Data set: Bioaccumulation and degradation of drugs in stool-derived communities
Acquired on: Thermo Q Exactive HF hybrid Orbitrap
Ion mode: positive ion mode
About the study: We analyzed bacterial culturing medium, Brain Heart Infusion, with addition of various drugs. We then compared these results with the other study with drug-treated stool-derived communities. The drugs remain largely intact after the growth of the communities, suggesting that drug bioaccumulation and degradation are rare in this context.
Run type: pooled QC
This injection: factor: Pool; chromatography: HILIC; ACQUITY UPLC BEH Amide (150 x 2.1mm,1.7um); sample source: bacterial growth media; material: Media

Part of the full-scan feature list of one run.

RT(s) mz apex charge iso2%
82 161.092 2.9e6 1 -
82 255.134 5.1e5 - -
83 109.076 5.3e6 - -
83 252.109 4.2e6 1 -
83 201.102 1.9e6 - -
83 190.107 1.6e6 1 -
83 172.097 6.9e5 - -
83 115.087 5.8e5 - -
83 143.082 4.1e5 - -
83 268.145 3.8e5 - -
83 118.086 4.4e6 1 -
83 322.049 1.2e6 - -
83 197.092 1.1e6 - -
83 136.062 9.9e5 - -
83 397.245 8.4e5 - -
83 169.134 7.4e5 - -
83 253.191 4.9e5 - -
83 249.084 4.1e5 - -
84 263.150 4.7e5 - -
84 223.108 3.7e5 - -
84 156.102 9.2e5 - -
84 507.118 5.7e5 - -
84 212.115 4.6e5 - -
85 492.118 9.0e5 1 -
85 453.271 4.2e5 - -
85 227.082 1.7e6 1 -
85 316.129 1.5e6 1 -
85 76.039 8.1e5 - -
86 234.085 3.3e6 1 -
86 197.173 2.3e6 - -
86 142.098 8.4e5 - -
86 213.100 6.4e5 1 -
86 232.119 4.3e5 - -
86 163.148 1.8e6 - -
86 193.134 1.2e6 - -
86 435.222 1.1e6 1 -
86 445.181 4.3e5 - -
87 81.017 3.2e6 - -
87 110.035 1.0e6 - -
87 195.077 4.9e6 1 -
87 125.071 4.4e6 - -
87 84.045 4.7e5 - -
87 390.202 4.1e5 - -
87 128.082 3.2e6 1 -
87 413.240 1.9e6 1 -
87 200.092 1.3e6 - -
87 246.113 1.3e6 - -
87 430.267 6.7e5 - -
87 299.033 4.9e5 - -
88 215.102 1.6e6 - -
88 222.087 6.0e5 - -
88 128.046 4.2e5 - -
88 74.097 4.0e6 - -
88 225.160 1.2e6 - -
88 126.075 4.0e5 - -
89 248.103 1.2e6 1 -
89 127.062 8.1e5 - -
89 395.160 5.9e5 - -
89 335.098 4.4e5 - -
89 218.102 4.1e6 1 -
89 84.081 1.7e6 - -
89 312.028 1.2e6 - -
89 107.071 1.0e6 - -
89 307.150 5.7e5 - -
90 312.134 2.2e6 - -
90 127.039 1.1e6 - -
90 267.077 8.1e5 - -
90 572.308 7.4e5 - -
90 222.020 4.1e5 - -
90 186.060 1.2e6 - -
90 206.046 1.2e6 - -
90 186.076 6.0e5 - -
91 84.081 1.9e6 1 -
91 178.098 1.3e6 - -
91 142.123 1.2e6 - -
91 218.085 8.5e5 - -
92 122.097 3.8e6 - -
92 181.061 1.2e6 - -
92 198.087 7.6e5 - -
92 118.123 1.8e6 - -
92 426.191 8.4e5 - -
93 104.107 4.0e6 1 -
93 74.097 3.6e6 - -
93 130.086 3.4e6 1 -
93 154.086 2.9e6 1 -
93 267.145 2.7e6 1 -
93 154.098 1.7e6 1 -
93 181.097 1.3e6 - -
93 290.154 7.9e5 1 -
93 150.091 7.9e5 - -
93 287.164 6.4e5 - -
93 134.097 5.6e5 - -
93 61.273 3.6e5 - -
93 269.161 3.6e5 - -
93 332.200 8.9e5 1 -
93 202.180 4.7e5 - -
93 154.050 4.0e5 - -
94 191.049 2.7e6 1 -
94 130.123 8.1e5 - -
94 71.086 3.8e5 - -
94 323.124 3.6e5 - -
94 230.048 1.2e6 1 -
94 366.185 6.1e5 - -
94 433.175 4.1e5 - -
95 121.076 1.7e6 1 -
95 145.076 1.5e6 - -
95 101.108 1.2e6 - -
95 225.123 9.0e5 - -
95 558.293 4.2e5 - -
95 273.123 4.0e5 - -
95 98.097 1.4e6 - -
95 224.996 4.3e5 - -
96 319.119 4.3e6 1 -
96 185.092 6.4e5 - -
96 174.076 3.7e5 - -
96 74.097 3.8e6 - -
96 136.055 1.9e6 - -
96 380.150 1.2e6 1 -
96 144.102 7.7e5 - -
96 623.340 7.3e5 1 -
96 316.150 4.9e5 - -
96 347.125 3.6e5 - -
96 94.066 4.5e6 - -
96 148.097 3.3e6 - -
96 141.102 2.7e6 1 -
96 211.108 2.2e6 1 -
96 194.154 1.5e6 - -
96 195.149 1.5e6 1 -
96 237.160 1.5e6 - -
96 212.128 1.2e6 - -
96 136.089 8.9e5 - -
96 136.050 8.0e5 - -
96 259.144 7.4e5 1 -
96 361.173 5.8e5 - -
96 248.113 5.5e5 - -
96 215.996 4.0e5 - -
97 463.242 2.4e6 1 -
97 209.129 1.1e6 - -
97 257.128 8.1e5 - -
97 417.096 7.9e5 1 -
97 374.174 6.9e5 - -
97 439.255 6.1e5 - -
97 339.219 5.4e5 - -
97 364.223 5.2e5 - -
97 265.118 5.0e5 - -
97 423.132 4.4e5 - -
97 81.017 3.1e6 - -
97 197.129 1.2e6 - -
97 570.314 1.1e6 1 -
97 232.145 9.7e5 1 -
97 228.134 6.8e5 - -
97 236.165 5.4e5 - -
97 204.087 4.8e5 - -
98 284.161 9.5e5 - -
98 384.085 7.0e5 - -
98 539.180 6.4e5 1 -
98 321.148 5.0e5 - -
98 140.082 1.8e6 - -
98 315.145 1.4e6 - -
98 119.035 9.5e5 - -
98 235.987 6.5e5 - -
98 60.783 5.9e5 - -
98 60.784 4.6e5 - -
98 117.066 4.6e5 - -
98 345.213 4.2e5 - -
98 244.131 4.0e5 - -
98 338.080 1.2e6 - -
98 271.166 7.6e5 - -
98 302.171 5.3e5 - -
98 450.199 3.7e5 - -
99 277.013 1.0e6 - -
99 507.243 8.7e5 1 -
99 343.059 8.7e5 - -
99 360.213 6.8e5 - -
99 115.087 5.2e5 - -
99 188.165 4.5e5 - -
99 331.224 4.1e5 - -
99 146.096 4.0e5 - -
99 166.072 3.7e5 - -
99 352.173 3.6e5 - -
99 354.134 3.2e6 1 -
99 195.113 1.8e6 - -
99 428.214 1.3e6 1 -
99 227.150 1.2e6 - -
99 164.136 8.8e5 - -
99 158.092 6.2e5 - -
99 103.055 5.2e5 - -
99 376.187 5.1e5 - -
100 165.102 1.6e6 - -
100 171.113 6.9e5 - -
100 285.144 6.9e5 - -
100 340.169 6.6e5 - -
100 155.118 6.6e5 - -
100 457.266 5.4e5 - -
100 116.107 5.0e5 - -
100 99.056 4.6e5 - -
100 136.508 4.6e5 - -
100 92.037 4.5e5 - -
100 287.070 4.4e5 - -
100 135.618 3.8e5 - -
100 461.207 3.6e5 - -
100 155.082 2.9e6 - -
100 97.076 2.8e6 - -
100 169.061 2.2e6 1 -
100 217.118 9.9e5 - -
100 113.108 7.8e5 - -
100 275.160 6.3e5 - -
100 154.106 6.2e5 - -
100 281.033 6.1e5 - -
100 230.140 4.9e5 - -
100 148.087 4.4e5 - -
100 79.026 4.2e5 - -
100 186.087 5.1e6 1 -
100 222.113 3.5e6 1 -
100 379.173 3.0e6 1 -
100 229.118 2.2e6 - -
100 258.135 1.2e6 - -
100 241.062 1.0e6 - -
100 415.198 5.8e5 - -
100 541.123 5.5e5 - -
100 140.071 5.0e5 - -
101 60.045 5.1e6 - -
101 159.028 3.6e6 - -
101 355.118 5.3e5 - -
101 189.114 5.2e5 - -
101 377.101 3.7e5 - -
101 113.035 1.9e6 - -
101 245.077 8.9e5 - -
101 295.066 8.6e5 - -
101 175.002 6.3e5 - -
101 435.035 4.7e5 - -
101 96.045 4.5e5 - -
101 264.138 4.3e5 - -
101 110.035 3.6e5 - -
102 100.112 4.7e6 1 -
102 111.056 3.3e6 - -
102 102.103 3.2e6 - -
102 192.159 3.1e6 1 -
102 278.114 2.8e6 1 -
102 118.123 2.1e6 - -
102 170.081 1.5e6 - -
102 236.971 1.3e6 - -
102 128.082 1.3e6 - -
102 225.160 1.2e6 - -
102 170.092 9.4e5 - -
102 182.104 8.1e5 - -
102 179.118 8.1e5 - -
102 257.150 7.8e5 - -
102 216.102 7.7e5 - -
102 277.997 7.3e5 - -
102 340.023 6.1e5 - -
102 253.155 5.4e5 - -
102 260.186 4.8e5 - -
102 446.170 4.6e5 - -
102 207.113 3.8e5 - -
102 510.231 3.7e5 - -
102 74.097 5.1e6 - -
102 83.061 3.5e6 - -
102 138.043 2.8e6 1 -
102 120.056 2.6e6 - -
102 213.123 1.7e6 - -
102 181.134 1.2e6 - -
102 345.002 1.1e6 - -
102 211.144 1.0e6 - -
102 267.170 8.7e5 - -
102 486.177 8.2e5 - -
102 237.097 7.6e5 - -
102 130.159 6.5e5 - -
102 158.154 6.2e5 - -
102 274.274 5.9e5 - -
102 163.060 5.8e5 - -
102 210.135 5.2e5 - -
102 221.128 5.0e5 - -
102 156.138 4.9e5 - -
102 195.099 4.1e5 - -
102 146.071 3.2e6 1 -
102 128.107 3.0e6 - -
102 284.139 2.6e6 - -
102 254.123 2.2e6 - -
102 144.081 2.1e6 - -
102 161.107 7.2e5 - -
102 566.093 6.8e5 - -
102 346.187 6.6e5 - -
102 163.087 6.5e5 - -
102 297.146 5.6e5 - -
102 152.071 5.2e5 - -
102 230.129 5.0e5 - -
102 236.150 5.0e5 - -
102 301.154 4.8e5 - -
102 536.308 4.8e5 - -
102 451.161 3.7e5 - -
102 101.034 3.6e5 - -
103 129.102 1.6e6 - -
103 458.062 1.1e6 - -
103 185.129 5.5e5 - -
103 259.079 5.1e5 - -
103 95.049 4.5e5 - -
103 222.085 3.7e5 - -
103 134.071 3.7e5 - -
103 67.026 3.7e6 - -
103 269.186 7.7e5 - -
103 302.114 7.5e5 - -
103 144.113 6.8e5 - -
103 157.078 6.2e5 - -
103 213.135 5.8e5 - -
103 67.276 5.3e5 - -
104 269.101 5.3e6 - -
104 114.043 2.3e6 - -
104 363.050 2.2e6 - -
104 60.081 1.1e6 - -
104 423.190 7.2e5 - -
104 350.156 6.6e5 - -
104 319.161 6.4e5 - -
104 322.024 3.8e5 - -
104 114.088 4.4e6 - -
104 136.076 1.1e6 - -
104 141.001 1.1e6 - -
104 87.092 5.7e5 - -
104 145.061 4.8e5 - -
104 146.154 4.0e5 - -
104 223.144 4.4e6 1 -
104 160.108 1.9e6 - -
104 589.120 1.3e6 - -
104 467.200 1.0e6 - -
104 201.106 8.4e5 - -
104 313.161 7.7e5 - -
104 89.507 6.3e5 - -
104 70.066 4.5e5 - -
104 178.073 3.6e5 - -
105 83.061 4.9e6 - -
105 368.029 2.8e6 1 -
105 522.103 1.7e6 - -
105 268.023 1.7e6 - -
105 201.087 1.3e6 - -
105 213.087 1.2e6 - -
105 309.228 5.8e5 - -
105 67.277 5.6e5 - -
105 269.339 5.1e5 - -
105 125.107 4.8e5 - -
105 110.020 3.4e6 - -
105 268.117 2.8e6 - -
105 98.512 2.4e6 - -
105 435.082 1.7e6 - -
105 268.126 1.4e6 - -
105 255.017 9.5e5 - -
105 245.128 7.7e5 - -
105 124.076 7.2e5 - -
105 193.064 4.8e5 - -
106 230.144 3.2e6 - -
106 440.109 1.3e6 - -
106 136.048 1.0e6 - -
106 229.097 9.9e5 - -
106 87.100 6.7e5 - -
106 116.144 2.6e6 - -
106 195.161 1.1e6 - -
106 127.087 9.7e5 - -
106 327.050 9.6e5 - -
106 261.144 9.3e5 - -
106 186.124 8.4e5 - -
106 296.033 7.9e5 - -
106 100.087 6.6e5 - -
106 213.991 6.5e5 - -
106 104.070 1.1e6 - -
106 202.123 5.9e5 - -
107 180.102 4.1e5 - -
107 102.092 3.0e6 - -
107 130.159 5.6e5 - -
107 89.042 4.4e6 - -
107 106.069 3.0e6 - -
107 292.129 1.0e6 - -
108 181.988 6.9e5 - -
108 170.129 4.8e5 - -
108 215.093 4.5e6 - -
108 216.086 1.9e6 - -
108 154.990 1.1e6 - -
108 183.989 9.4e5 - -
108 164.057 8.6e5 - -
108 370.197 5.1e5 - -
109 312.192 2.7e6 - -
109 81.034 2.6e6 - -
109 60.081 1.7e6 - -
109 207.207 3.7e6 - -
109 158.027 1.6e6 - -
109 97.969 9.6e5 - -
109 328.915 8.4e5 - -
110 103.810 2.2e6 3 -
110 329.005 5.4e5 - -
110 104.405 2.4e6 - -
110 112.087 1.1e6 - -
110 289.012 8.6e5 - -
110 247.119 7.1e5 - -
110 273.145 7.0e5 - -
110 330.038 4.8e5 - -
110 188.128 5.2e6 1 -
110 251.175 1.8e6 - -
111 201.139 1.2e6 - -
111 409.245 5.4e6 1 -
111 72.081 4.3e6 - -
111 85.076 3.6e6 - -
111 156.102 1.4e6 - -
